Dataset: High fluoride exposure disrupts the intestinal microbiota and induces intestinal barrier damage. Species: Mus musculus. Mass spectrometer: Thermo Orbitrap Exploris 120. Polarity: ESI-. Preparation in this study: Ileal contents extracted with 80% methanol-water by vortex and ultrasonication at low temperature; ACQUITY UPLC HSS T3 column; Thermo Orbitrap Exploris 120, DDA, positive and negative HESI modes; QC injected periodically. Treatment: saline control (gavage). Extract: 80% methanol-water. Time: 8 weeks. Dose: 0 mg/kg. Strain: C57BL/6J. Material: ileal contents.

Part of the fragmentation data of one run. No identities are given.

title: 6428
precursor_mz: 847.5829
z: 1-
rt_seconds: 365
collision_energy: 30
mzs: [100.9333, 144.9231, 292.2639, 316.2644, 318.2423, 336.2537, 342.2408, 360.2533, 361.2544, 380.2798, 404.2798, 442.2953, 465.3017, 466.3022]
intensities: [714, 380, 51, 44, 50, 282, 111, 999, 53, 164, 389, 80, 158, 165]

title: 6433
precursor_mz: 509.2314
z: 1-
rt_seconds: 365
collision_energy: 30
mzs: [100.9334, 101.9335, 180.0662, 398.3058, 442.2951, 443.2992, 464.2772]
intensities: [125, 49, 252, 66, 999, 49, 128]

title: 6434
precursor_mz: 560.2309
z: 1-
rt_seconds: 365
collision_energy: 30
mzs: [100.9336, 116.9282, 525.2160]
intensities: [56, 999, 80]

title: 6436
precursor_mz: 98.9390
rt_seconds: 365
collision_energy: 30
mzs: [97.9312, 98.9068, 98.9389, 99.0088]
intensities: [10, 7, 999, 7]

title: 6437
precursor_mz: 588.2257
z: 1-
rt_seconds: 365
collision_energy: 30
mzs: [100.9337, 116.9283, 188.9870, 189.9957, 293.6956, 336.2215, 350.2357, 364.2537, 450.2093, 452.2215, 494.1971, 496.2138, 498.2290, 542.2222]
intensities: [117, 131, 163, 96, 72, 665, 645, 130, 128, 338, 298, 999, 178, 242]

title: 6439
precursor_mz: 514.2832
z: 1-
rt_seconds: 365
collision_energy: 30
mzs: [100.9332, 116.9286, 155.1269, 165.9182, 184.1445, 218.8618, 346.6967, 395.1317, 456.6834, 514.2832]
intensities: [15, 15, 7, 7, 7, 6, 7, 7, 8, 999]

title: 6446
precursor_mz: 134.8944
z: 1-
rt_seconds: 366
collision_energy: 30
mzs: [117.9175, 134.8943]
intensities: [6, 999]

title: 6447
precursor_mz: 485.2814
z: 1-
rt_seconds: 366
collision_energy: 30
mzs: [53.9212, 100.9333, 485.2814]
intensities: [42, 13, 999]

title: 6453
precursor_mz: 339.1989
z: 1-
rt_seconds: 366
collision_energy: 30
mzs: [58.0026, 117.0373, 146.9376, 199.8496, 339.1985]
intensities: [8, 9, 21, 8, 999]

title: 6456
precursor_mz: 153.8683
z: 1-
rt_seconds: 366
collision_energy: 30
mzs: [153.8348, 153.8682, 153.9009]
intensities: [7, 999, 7]

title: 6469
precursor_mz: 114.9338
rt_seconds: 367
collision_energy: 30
mzs: [97.9311, 99.9256, 114.9338]
intensities: [20, 108, 999]

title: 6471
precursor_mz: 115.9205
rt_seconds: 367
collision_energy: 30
mzs: [99.9257, 115.9204]
intensities: [29, 999]
